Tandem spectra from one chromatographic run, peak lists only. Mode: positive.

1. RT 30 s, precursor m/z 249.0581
98.9743	6
100.1114	6
100.9919	13
113.0159	6
116.9996	6
119.0599	100
120.0633	13
130.9265	10
132.9596	11
143.0003	7
145.0168	12
146.0422	6
148.9327	15
158.9305	11
166.9458	15
168.0101	6
175.0233	6
176.9448	9
190.9478	6
208.9534	14
212.0259	6
218.9524	11

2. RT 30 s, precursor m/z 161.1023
90.9661	11
97.0742	10
98.9728	10
101.9481	7
102.9969	10
105.9585	10
108.0734	7
113.0372	10
119.0604	24
120.0849	10
121.0873	12
124.9938	10
125.0271	9
128.9961	7
130.9754	10
132.0674	29
134.0936	10
141.0626	8
142.0516	8
145.0765	100
146.0839	11
147.0856	8

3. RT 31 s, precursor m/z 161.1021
69.0391	8
92.0460	9
93.0607	7
94.0667	11
100.9885	6
103.0110	9
111.8813	6
114.9735	8
119.0581	7
119.0824	8
122.9368	11
124.9915	8
131.0609	9
132.0691	21
132.9593	9
133.0765	7
144.0972	8
145.0321	8
145.0749	100
146.0820	41
147.0291	7
147.1401	7

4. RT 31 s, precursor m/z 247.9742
117.0921	15
118.1273	14
119.0590	94
130.9255	16
137.0690	15
141.1004	23
142.9497	18
145.0123	22
148.0790	15
148.9346	24
150.9660	14
163.0198	23
166.9479	40
168.9845	17
176.9447	33
190.9410	15
201.0496	14
208.9571	100
218.9538	33
220.9514	28
226.9722	31
228.0615	14

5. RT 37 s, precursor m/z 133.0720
49.9884	3
75.9509	3
91.0401	3
92.0462	24
92.9380	4
93.0482	6
93.0856	4
96.0814	4
106.0200	6
110.9682	4
118.0561	5
119.0629	5
120.0609	3
121.0872	5
131.0610	9
133.0751	100

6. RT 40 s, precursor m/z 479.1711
96.0498	8
97.0259	8
97.0487	8
98.0580	8
101.0405	8
126.0553	26
138.0547	100
139.0586	17
140.0652	7
144.0647	34
145.0680	8
154.0458	8
164.9515	8
168.0638	27
179.0237	11
186.0761	77
191.0488	7
204.0871	17
214.0138	8
233.9429	8
282.9539	8
290.0864	7

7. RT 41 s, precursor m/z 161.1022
95.0122	7
98.0642	7
101.0185	10
105.0535	11
106.0752	11
115.0524	7
118.0556	11
119.0432	9
119.0582	8
120.0500	8
121.0894	8
122.9742	7
130.0280	7
131.0580	8
132.0695	18
133.0752	8
134.0428	9
145.0033	8
145.0760	100
146.0837	38
147.0908	8
154.9121	9

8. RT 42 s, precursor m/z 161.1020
92.0486	17
97.9894	7
98.9760	8
102.9929	8
103.1281	6
104.9924	9
112.9546	8
119.0194	7
119.0598	20
121.0172	10
121.1047	9
122.0190	7
131.0569	9
132.0676	31
133.0340	7
139.0199	6
143.8228	7
145.0082	6
145.0754	100
145.1064	8
146.0835	55
147.0846	8

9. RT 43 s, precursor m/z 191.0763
92.0499	7
104.0470	4
131.0600	100
132.0647	21
145.0761	39
146.0798	7
173.0704	44
174.0735	7

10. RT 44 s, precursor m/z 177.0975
98.9755	4
104.0485	5
118.0537	3
119.0586	6
131.0599	43
132.0680	27
133.0740	4
144.0673	3
145.0754	13
159.0917	100
160.0939	12

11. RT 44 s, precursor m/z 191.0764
83.1016	4
85.9354	4
92.9110	4
104.0489	8
109.0326	4
109.0596	4
128.0649	4
131.0601	100
132.0666	13
132.9571	6
133.0697	4
135.1109	4
136.1137	4
142.0065	4
145.0751	57
146.0781	6
150.0928	4
159.0969	4
173.0426	4
173.0700	48
174.0774	7
175.0782	7

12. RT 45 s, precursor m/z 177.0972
98.9781	9
104.0495	5
117.0562	5
119.0596	8
131.0593	43
132.0677	52
133.0698	13
144.0640	4
145.0750	6
146.0826	9
158.0817	10
159.0918	100
160.0952	11
161.0905	4
175.1244	4

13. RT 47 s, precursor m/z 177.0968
52.0697	13
56.0613	15
96.9880	12
98.9713	23
107.0606	13
109.0098	12
117.9890	12
118.9609	12
128.0065	12
131.0576	59
132.0687	99
133.0150	12
133.0741	27
138.1000	12
145.0778	16
147.9711	12
149.9710	15
158.8538	15
159.0921	100
160.0947	27
161.1024	13
175.1224	60

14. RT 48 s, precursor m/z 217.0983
54.0836	30
90.9509	23
93.0434	27
98.9753	100
102.9929	22
106.0650	25
111.9865	22
114.9465	42
115.0055	22
116.9868	41
123.0801	28
124.1192	26
128.0537	24
130.0258	30
132.9572	53
135.0786	22
142.9531	78
155.0099	23
155.8330	22
157.0119	23
175.0575	27
203.1384	23

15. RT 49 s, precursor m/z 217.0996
77.9501	21
98.9737	100
108.9579	23
109.0638	24
111.0508	29
113.9514	23
114.9453	31
116.9880	22
126.0408	24
130.0349	24
132.9575	77
133.9761	28
135.0919	23
142.0753	27
142.9543	39
149.0343	22
149.0956	21
150.9684	48
177.0020	24
191.9239	23
192.9805	21
209.9835	23

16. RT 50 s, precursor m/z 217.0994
49.9139	19
98.0131	17
98.9729	44
98.9881	33
105.0699	20
106.9783	20
114.9479	48
121.0639	17
126.9355	20
132.9557	100
133.9566	17
138.9660	17
142.9584	18
143.9578	22
145.0723	18
150.9663	38
154.9134	18
156.9802	31
158.0227	17
199.0919	20
213.9267	18
215.0596	18

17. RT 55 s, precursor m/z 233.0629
112.9885	19
129.9601	10
131.0602	50
132.0674	53
132.9577	15
133.0141	11
133.0724	16
149.9637	12
156.0657	27
157.0764	24
158.0804	16
169.0754	11
171.0328	16
171.0916	100
172.0956	15
173.1047	18
175.0853	91
185.1065	12
189.1037	17
199.0858	65
217.0988	37
231.1137	14

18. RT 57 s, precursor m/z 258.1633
87.9138	12
98.9740	100
112.9905	13
113.0117	13
114.9735	13
116.9243	11
116.9846	18
117.0039	13
123.1171	100
126.0141	12
127.0140	12
131.9788	12
132.9587	32
140.1423	46
142.9531	21
149.1151	14
155.9682	22
170.0786	15
171.9770	12
173.9628	14
187.0379	11
198.0411	11

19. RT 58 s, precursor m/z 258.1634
98.9727	100
101.0204	11
111.9466	12
113.0053	10
113.9459	11
116.9879	11
121.0949	11
123.1172	80
124.1225	17
132.9556	41
136.1184	12
142.9524	19
146.0397	10
151.1129	11
158.9985	33
175.0838	10
175.1207	11
177.0047	17
191.9739	11
195.0108	12
198.1474	11
241.1515	13

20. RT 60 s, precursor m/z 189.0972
104.0468	7
119.0592	19
131.0598	100
132.0674	64
133.0724	4
145.0760	53
146.0826	10
156.0687	9
171.0916	7
173.1098	3

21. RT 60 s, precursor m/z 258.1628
98.9732	100
99.9770	14
114.9479	20
116.9823	31
123.1210	22
130.9686	14
132.9583	30
137.0848	12
140.1492	12
143.0274	14
147.0845	14
150.0465	13
150.9198	12
152.0604	14
154.0409	12
158.9977	21
159.0936	12
171.0966	18
187.0025	12
218.0591	12
237.1261	13
254.0898	12

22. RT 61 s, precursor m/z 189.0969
104.0481	4
118.0575	4
119.0591	11
131.0603	100
132.0676	81
133.0710	8
145.0760	40
146.0825	12
156.0676	17
171.0905	8
172.0906	4
173.1048	4

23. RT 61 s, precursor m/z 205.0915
119.0584	3
131.0589	25
132.0675	32
133.0740	4
144.0643	4
145.0071	4
145.0726	4
146.0604	6
159.0918	100
160.0953	8
187.0876	50
188.0910	10

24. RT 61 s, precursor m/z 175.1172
91.0401	12
92.0466	10
98.9723	20
104.0531	12
112.9904	11
116.9952	11
131.0588	40
131.9832	10
132.0449	10
132.0683	100
132.9583	12
133.0708	11
135.0624	12
145.0730	23
148.0726	12
154.9059	11
157.0786	20
158.0839	17
159.0920	16
159.9785	11
162.8080	11
173.1096	35

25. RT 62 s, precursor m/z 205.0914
119.0587	5
131.0597	19
132.0665	22
145.0745	10
159.0917	100
160.0955	9
187.0861	46

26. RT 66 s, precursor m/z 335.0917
114.9670	15
115.0052	26
123.0095	19
143.0362	68
147.0326	20
161.0475	100
161.0703	19
171.0653	19
179.0594	23
180.9888	13
182.0241	14
187.0026	15
187.0274	38
189.0233	14
189.0644	20
191.0322	16
205.0400	31
223.0480	32
240.2689	13
244.0578	20
277.0920	15
335.0933	21

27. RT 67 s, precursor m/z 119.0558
47.2210	43
80.5670	41
84.8291	49
91.3439	43
92.0453	100
93.5289	48

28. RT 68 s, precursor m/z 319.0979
109.0003	5
115.9586	5
116.9602	6
142.9532	6
143.0363	10
143.9874	7
144.9590	6
153.0205	8
155.9819	6
157.8627	5
161.0501	16
167.0052	9
171.0306	20
171.0626	100
173.0697	8
186.9984	7
189.0444	6
189.0755	9
191.0433	7
193.0440	8
207.0350	5
241.0157	6

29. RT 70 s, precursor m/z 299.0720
102.0846	12
114.0562	11
124.9914	13
125.0253	14
141.0222	33
143.0379	12
148.0750	11
159.0368	28
169.0163	85
170.0196	19
171.0618	19
182.0778	11
187.0276	40
187.0785	11
188.0154	12
193.1006	17
198.9991	12
205.0381	100
209.0235	12
243.1069	19
255.1074	14
265.0914	13

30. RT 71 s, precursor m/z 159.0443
47.0162	4
62.9530	5
78.9612	12
98.9758	12
104.9394	12
106.0587	8
118.0515	11
119.0541	16
124.0106	11
131.0004	8
131.0573	7
134.9722	8
135.0924	10
141.0200	9
144.0494	9
144.9674	11
145.0731	100
146.0842	70
151.0224	12
154.9108	8
155.0049	7

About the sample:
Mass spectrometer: impact
Sample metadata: extract: aerosol headspace collection; method: injection 10 uL; material: sea spray aerosol
Project: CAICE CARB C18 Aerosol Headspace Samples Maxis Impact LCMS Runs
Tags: CAICE
Accession: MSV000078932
